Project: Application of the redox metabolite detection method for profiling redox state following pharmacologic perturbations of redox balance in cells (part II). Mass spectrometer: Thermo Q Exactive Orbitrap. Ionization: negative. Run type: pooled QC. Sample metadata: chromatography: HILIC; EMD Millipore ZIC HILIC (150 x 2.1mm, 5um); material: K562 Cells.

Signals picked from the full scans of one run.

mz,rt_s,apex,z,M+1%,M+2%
364.999,304,1.8e6,-,-,-
275.013,307,7.4e7,1,13,4
198.015,307,1.4e7,1,14,-
319.003,307,1.7e6,-,-,-
170.020,307,1.7e6,-,-,-
126.986,307,1.7e6,-,-,-
363.997,308,1.3e7,-,-,-
758.971,309,1.9e7,1,35,18
245.015,309,7.4e6,1,11,-
217.021,309,2.2e6,-,-,-
362.994,311,8.8e7,-,-,-
269.039,311,3.6e6,-,-,-
364.989,311,3.5e6,-,-,-
94.981,313,1.5e6,-,-,-
89.024,315,7.4e6,-,-,-
160.062,319,1.2e6,-,-,-
129.019,319,1.2e6,-,-,-
130.087,322,1.0e8,1,7,1
726.997,322,9.2e6,1,34,13
90.028,322,4.9e6,-,-,-
137.105,324,1.5e6,-,-,-
553.004,327,1.5e6,1,22,-
89.024,328,4.1e8,-,-,-
89.022,330,2.1e6,-,-,-
89.024,334,4.8e8,1,3,1
187.042,337,1.9e7,1,7,1
186.046,337,4.5e6,1,8,28
166.055,337,1.2e6,-,-,-
87.009,337,1.1e6,-,-,-
89.026,339,5.8e6,-,-,-
89.028,339,2.8e6,-,-,-
129.019,343,2.4e6,-,-,-
89.022,345,2.2e6,-,-,-
130.087,347,7.8e7,1,6,1
203.083,367,8.5e6,1,13,-
148.044,367,5.9e6,1,5,5
89.025,369,2.8e7,-,-,-
254.016,371,6.1e6,1,6,-
236.005,378,1.4e6,-,-,-
217.083,380,1.5e6,1,7,-
157.124,382,1.1e6,-,-,-
128.035,384,6.1e8,1,6,1
320.063,384,8.6e6,1,13,2
302.052,384,6.7e6,1,15,2
173.009,384,4.7e6,1,7,-
257.078,384,4.3e6,1,12,-
279.060,384,3.7e6,1,10,-
142.999,384,2.7e6,1,5,-
129.032,384,2.2e6,-,-,-
651.092,384,2.2e6,1,25,16
386.974,384,1.8e6,1,14,12
373.018,384,1.3e6,1,12,9
117.019,384,1.2e6,-,-,-
364.992,385,1.5e8,1,15,8
274.000,386,2.2e7,1,13,9
153.997,386,6.4e6,1,7,5
230.011,386,6.2e6,1,11,8
321.001,386,3.9e6,1,14,7
752.977,386,3.7e6,1,35,22
123.999,386,3.2e6,-,-,-
730.993,386,2.9e6,1,33,-
241.021,386,2.2e6,1,19,8
165.997,386,2.0e6,-,-,-
150.002,386,1.7e6,-,-,-
150.017,386,1.5e6,-,-,-
167.005,386,1.5e6,-,-,-
189.004,386,1.4e6,-,-,-
197.031,386,1.4e6,-,-,-
155.010,386,1.1e6,-,-,-
128.042,386,1.1e6,-,-,-
120.999,386,1.1e6,-,-,-
254.016,390,6.5e6,1,7,2
236.005,390,1.6e6,1,6,3
146.046,393,9.3e6,1,6,1
189.041,399,2.4e6,1,6,2
124.992,399,1.2e6,-,-,-
320.063,401,1.9e6,-,-,-
243.062,401,1.5e6,1,11,2
302.052,401,1.3e6,1,12,-
166.055,401,1.1e6,-,-,-
246.062,410,2.1e6,-,-,-
161.009,410,1.1e6,1,5,-
94.981,412,1.4e6,-,-,-
75.009,412,1.2e6,-,-,-
116.072,414,1.8e7,1,5,-
151.026,419,4.6e6,1,5,-
94.981,419,1.4e6,-,-,-
257.982,425,4.1e6,1,13,12
333.019,427,2.8e6,1,15,-
166.055,430,1.1e6,-,-,-
242.028,430,1.1e6,1,16,6
114.056,434,3.4e7,1,5,-
147.030,438,2.9e6,-,-,-
121.030,440,1.5e6,-,-,-
180.067,445,2.6e7,1,10,1
173.009,445,2.9e6,1,8,-
151.061,445,2.3e6,1,5,-
142.999,445,1.6e6,1,6,-
348.964,445,1.4e6,1,12,12
261.062,445,1.2e6,1,11,-
383.123,446,1.7e6,1,19,4
105.019,447,6.8e6,1,3,-
94.981,456,1.4e6,-,-,-
347.026,460,1.2e6,-,-,-
111.009,464,1.1e6,-,-,-
71.014,469,1.5e6,1,3,-
165.020,473,6.1e6,1,9,-
367.106,473,2.9e6,1,13,3
121.030,473,2.4e6,-,-,-
179.056,473,1.1e6,1,9,-
113.025,475,1.3e6,1,5,-
323.080,478,1.7e6,1,12,3
327.057,479,4.3e6,1,10,3
287.052,479,2.7e6,1,12,3
136.033,479,1.3e6,-,-,-
94.981,482,1.5e6,-,-,-
335.050,486,1.4e6,1,9,-
167.021,488,8.1e6,1,6,-
355.053,488,3.6e6,1,12,3
331.054,488,2.0e6,1,13,2
359.049,488,1.4e6,1,13,2
163.025,492,2.9e7,1,6,1
103.004,492,6.9e6,1,4,1
245.043,492,1.7e6,1,6,-
485.020,492,1.4e6,1,20,6
353.090,492,1.3e6,1,13,-
135.030,495,4.3e7,-,-,-
181.072,495,1.4e7,1,6,1
279.053,495,3.6e6,1,10,-
307.048,495,2.1e6,1,10,-
325.095,495,2.0e6,1,12,3
656.974,498,2.5e6,1,26,18
316.991,499,8.0e7,1,11,8
197.987,499,6.0e7,1,8,5
153.997,499,8.5e6,1,7,5
634.992,499,7.3e6,1,26,18
106.996,499,2.4e6,1,7,6
185.969,499,2.0e6,1,6,11
229.959,499,1.5e6,1,8,12
184.961,499,1.1e6,-,-,-
338.973,501,1.7e6,1,13,-
320.998,501,1.2e6,1,9,9
270.946,503,3.3e6,-,-,-
272.944,504,3.1e6,1,8,1
217.048,508,3.2e6,1,6,32
189.004,508,2.5e6,1,7,-
145.014,510,4.1e7,1,5,1
173.009,510,1.8e7,-,-,-
142.999,510,1.6e7,1,6,2
99.009,510,1.1e7,1,5,-
208.986,510,1.1e7,1,7,36
214.997,510,2.1e6,-,-,-
115.004,510,1.5e6,-,-,-
144.007,510,1.1e6,-,-,-
190.036,512,4.3e6,1,8,-
112.988,512,3.3e6,-,-,-
290.089,512,1.3e6,1,18,-
244.023,513,1.2e6,1,8,29
226.997,514,1.5e8,1,7,34
215.033,514,1.5e8,1,7,34
111.009,514,6.5e6,1,6,-
98.967,514,3.9e6,-,-,-
85.030,514,3.0e6,-,-,-
92.928,514,1.5e6,-,-,-
94.925,514,1.1e6,-,-,-
174.013,514,1.1e6,1,18,-
129.020,516,1.6e7,1,6,-
96.970,516,9.1e6,-,-,-
89.024,516,5.4e6,-,-,-
226.013,516,4.5e6,-,-,-
87.009,516,3.2e6,-,-,-
117.019,516,2.8e6,-,-,-
161.009,516,2.3e6,-,-,-
228.009,516,1.6e6,1,9,-
245.007,516,1.5e6,1,11,43
367.106,518,3.4e6,1,13,3
308.099,518,2.3e6,1,13,3
113.024,518,1.9e6,-,-,-
118.051,520,6.4e6,1,5,-
163.025,520,4.0e6,-,-,-
101.024,520,2.0e6,-,-,-
197.808,520,1.5e6,-,-,-
195.811,520,1.4e6,-,-,-
292.073,523,6.2e6,1,8,30
242.080,523,4.4e6,1,8,2
71.014,523,2.8e6,-,-,-
318.096,526,8.2e6,1,10,2
256.096,526,2.3e6,1,7,-
171.007,527,1.0e7,1,3,-
154.062,527,6.3e6,1,7,-
387.166,527,4.8e6,1,11,1
197.022,527,1.8e6,1,6,-
130.051,529,1.8e7,1,6,-
130.062,529,1.3e7,1,4,-
310.126,529,4.7e6,1,11,2
113.024,529,2.9e6,-,-,-
88.040,531,1.6e7,-,-,-
195.051,531,1.1e7,1,7,1
111.009,531,2.5e6,-,-,-
310.115,531,1.5e6,1,10,-
165.041,533,2.3e7,1,6,-
353.090,533,2.2e6,1,11,2
99.009,535,3.3e6,-,-,-
139.985,538,3.6e7,1,2,9
113.025,538,4.5e6,-,-,-
101.024,538,3.2e6,-,-,-
295.043,538,3.0e6,1,8,9
89.025,540,7.8e6,1,4,-
71.014,540,5.5e6,1,3,-
87.009,540,5.0e6,1,3,-
179.056,540,4.1e6,1,8,-
161.046,540,1.8e6,1,8,-
143.035,540,1.3e6,-,-,-
348.107,541,1.7e6,1,11,3
472.064,541,1.6e6,1,17,15
147.030,542,1.3e7,1,6,-
168.043,542,3.8e6,1,4,-
206.031,542,3.6e6,-,-,-
85.030,542,2.5e6,-,-,-
346.057,542,2.4e6,1,11,2
379.070,542,1.6e6,1,17,4
119.035,542,1.5e6,-,-,-
331.072,544,4.1e7,1,12,4
191.020,544,1.8e7,1,7,2
272.089,544,3.0e6,1,12,2
127.051,544,2.3e6,-,-,-
325.126,545,2.8e6,1,16,3
383.048,545,2.0e6,-,-,-
165.020,546,9.9e6,1,10,-
662.105,546,8.5e6,1,27,6
121.030,546,3.5e6,-,-,-
307.034,546,2.8e6,1,10,3
319.079,546,2.5e6,1,11,3
337.089,546,1.8e6,1,16,-
108.013,546,1.1e6,-,-,-
540.054,547,4.8e6,1,19,4
145.062,548,9.8e7,1,5,1
195.051,550,1.6e7,1,8,1
128.035,550,4.8e6,-,-,-
371.084,550,2.8e6,1,15,4
189.004,550,2.4e6,-,-,-
787.122,550,1.2e6,1,25,-
838.141,553,1.8e6,-,-,-
129.019,555,9.1e6,-,-,-
175.031,555,7.1e6,-,-,-
365.037,555,2.6e6,-,-,-
368.056,555,1.8e6,-,-,-
322.022,555,1.6e6,-,-,-
124.007,557,9.7e7,1,2,4
300.040,557,4.2e7,1,10,5
175.016,557,1.9e7,-,-,-
87.009,557,1.1e7,-,-,-
175.014,557,7.4e6,-,-,-
249.022,557,6.0e6,1,1,8
174.962,557,3.4e6,-,-,-
113.036,557,1.7e6,-,-,-
499.052,557,1.4e6,-,-,-
175.032,559,1.6e7,-,-,-
131.046,559,1.0e7,-,-,-
175.086,559,3.8e6,-,-,-
175.011,559,2.8e6,-,-,-
271.004,559,1.5e6,-,-,-
175.025,561,2.9e9,1,7,1
174.017,561,7.2e6,-,-,-
113.024,561,5.3e6,-,-,-
456.087,561,3.6e6,-,-,-
112.988,561,2.9e6,-,-,-
85.030,561,2.0e6,-,-,-
375.003,561,1.2e6,1,7,-
351.058,563,1.1e8,1,15,3
115.004,563,7.3e7,1,4,1
175.033,563,1.9e7,-,-,-
175.035,565,7.5e6,-,-,-
175.040,565,2.0e6,-,-,-
175.053,565,1.8e6,-,-,-
359.043,568,8.7e6,1,14,4
127.004,568,5.8e6,-,-,-
373.040,568,5.5e6,1,15,-
174.998,568,2.8e6,-,-,-
174.964,568,1.9e6,-,-,-
135.030,570,5.3e6,-,-,-
254.991,570,3.5e6,1,7,-
358.047,570,2.0e6,-,-,-
145.062,570,1.6e6,-,-,-
406.009,571,2.4e6,1,18,2
129.019,572,6.3e6,-,-,-
385.063,572,2.9e6,-,-,-
229.977,572,1.4e6,1,1,8
182.009,572,1.1e6,-,-,-
367.053,574,1.0e7,-,-,-
534.123,576,2.8e6,1,18,6
74.025,576,2.8e6,-,-,-
390.082,576,1.3e6,1,13,1
134.047,576,1.2e6,-,-,-
165.020,578,9.8e6,1,9,-
214.049,578,6.3e6,1,6,-
104.035,578,3.4e6,-,-,-
121.030,578,3.3e6,1,8,-
244.059,580,2.7e7,1,6,1
280.036,580,4.1e6,1,5,1
427.126,580,1.6e6,1,13,1
358.092,580,1.2e6,1,14,-
146.046,583,1.3e8,1,6,1
182.059,583,2.9e7,1,5,1
96.970,583,2.9e7,-,-,-
102.056,583,7.5e6,1,5,-
329.113,583,6.0e6,1,10,2
78.959,583,3.7e6,-,-,-
122.985,583,3.0e6,-,-,-
152.012,583,2.0e6,-,-,-
168.043,583,1.9e6,-,-,-
154.028,583,1.2e6,-,-,-
350.074,584,4.2e6,1,15,5
174.041,585,1.4e8,1,5,1
128.035,585,1.6e7,1,6,-
130.051,585,6.5e6,1,5,-
114.020,585,1.7e6,-,-,-
686.125,591,2.6e6,1,26,9
165.020,593,7.1e6,-,-,-
251.024,593,1.4e6,2,29,-
503.055,595,8.9e7,1,20,7
304.061,595,3.8e7,1,11,4
153.997,595,3.1e7,1,6,5
132.030,595,2.4e7,1,5,1
129.019,595,4.2e6,-,-,-
347.039,597,2.5e6,1,12,6
171.007,598,7.9e6,1,4,-
426.023,600,4.3e6,1,12,9
337.056,604,4.0e6,1,10,-
192.018,606,2.5e6,-,-,-
421.065,607,4.8e6,1,8,2
210.029,608,2.4e7,1,4,1
78.959,608,5.8e6,-,-,-
302.534,609,3.3e6,2,21,-
606.076,610,3.1e7,1,19,5
277.944,612,1.2e7,1,8,8
613.143,612,1.5e6,1,24,7
117.019,613,7.9e6,1,4,-
121.030,613,1.9e6,-,-,-
273.038,613,1.5e6,-,-,-
361.019,615,3.5e6,1,10,3
168.991,615,2.3e6,-,-,-
147.030,623,9.4e6,1,6,3
209.031,623,3.0e6,-,-,-
94.981,623,1.4e6,-,-,-
129.020,626,7.5e6,1,6,-
145.014,626,5.6e6,1,6,1
87.009,626,2.8e6,1,4,-
239.017,626,2.2e6,1,6,9
401.058,626,1.3e6,1,14,4
383.048,626,1.2e6,1,15,-
101.024,628,2.8e6,1,4,-
163.025,630,1.6e6,1,6,-
111.009,630,1.2e6,-,-,-
75.009,630,1.2e6,-,-,-
96.970,632,5.4e6,-,-,-
78.959,634,2.9e6,-,-,-
229.012,634,2.7e6,1,7,2
326.989,634,1.2e6,1,6,2
245.972,636,7.3e6,1,7,5
412.883,638,1.9e6,-,-,-
512.823,639,2.6e6,1,5,4
480.983,639,1.5e6,1,12,4
414.847,640,2.7e6,1,6,2
194.947,641,3.5e7,-,-,-
176.936,641,2.1e7,-,-,-
292.924,641,6.6e6,-,-,-
78.959,641,6.2e6,-,-,-
314.906,641,2.4e6,-,-,-
221.060,643,2.6e6,1,8,5
333.060,645,2.6e6,1,10,3
133.014,647,8.3e7,1,5,1
115.004,647,8.1e6,1,4,-
161.046,647,3.0e6,1,8,-
168.991,647,2.7e6,-,-,-
275.022,647,1.6e6,1,12,-
158.926,647,1.4e6,-,-,-
266.968,647,1.2e6,1,6,-
259.023,648,5.3e6,1,6,2
179.056,649,6.6e7,1,6,1
357.000,649,2.8e6,1,7,3
277.033,649,2.6e6,1,7,3
263.475,652,4.1e6,2,25,-
105.019,652,2.8e6,1,3,-
625.938,652,1.3e6,1,22,-
445.054,652,1.3e6,1,13,1
387.011,652,1.1e6,1,8,4
505.989,653,5.8e7,1,12,3
426.023,653,5.8e6,1,10,3
289.033,653,3.2e6,1,8,3
527.958,654,6.1e6,1,26,15
285.050,659,2.8e6,1,10,-
402.996,662,2.4e6,-,-,-
282.021,665,1.3e6,2,18,-
565.049,666,2.8e7,1,16,5
423.023,666,6.1e6,1,14,3
422.027,666,1.6e6,-,-,-
135.030,667,4.3e7,1,4,1
207.015,667,1.3e7,1,7,-
319.044,673,1.2e6,1,9,-
